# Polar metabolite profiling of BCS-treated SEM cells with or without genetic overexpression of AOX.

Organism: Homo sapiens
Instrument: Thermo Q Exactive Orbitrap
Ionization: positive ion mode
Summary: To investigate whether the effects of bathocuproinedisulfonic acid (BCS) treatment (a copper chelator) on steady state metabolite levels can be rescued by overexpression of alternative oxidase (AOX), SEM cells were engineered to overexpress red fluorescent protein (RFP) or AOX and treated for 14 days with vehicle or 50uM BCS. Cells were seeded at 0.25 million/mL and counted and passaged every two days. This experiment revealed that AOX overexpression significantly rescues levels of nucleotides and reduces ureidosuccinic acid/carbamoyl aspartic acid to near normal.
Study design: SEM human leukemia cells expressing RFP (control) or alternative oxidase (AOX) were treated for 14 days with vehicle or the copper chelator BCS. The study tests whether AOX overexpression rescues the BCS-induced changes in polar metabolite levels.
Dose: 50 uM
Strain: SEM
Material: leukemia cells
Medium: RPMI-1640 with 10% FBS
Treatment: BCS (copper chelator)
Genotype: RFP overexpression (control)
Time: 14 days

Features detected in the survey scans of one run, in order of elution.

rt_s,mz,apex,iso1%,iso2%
1193,161.050,1.2e5,-,-
1193,186.944,7.9e4,-,-
1193,219.982,4.8e4,-,-
1195,143.154,6.0e4,-,-
1195,241.154,4.9e4,-,-
1195,174.000,4.2e4,-,-
1195,311.944,4.0e4,-,-
1195,211.169,3.6e4,-,-
1196,164.067,1.4e5,-,-
1196,139.018,7.2e4,-,-
1196,177.054,5.7e4,-,-
1196,452.879,4.5e4,-,-
1196,155.990,3.8e4,-,-
1196,378.898,3.7e4,-,-
1198,374.901,1.8e5,-,-
1198,198.000,8.5e4,-,-
1198,297.959,7.2e4,-,-
1198,190.107,4.5e4,-,-
1198,102.013,4.0e4,-,-
1684,1000.782,3.5e4,98,54
1702,1060.637,3.5e4,-,-
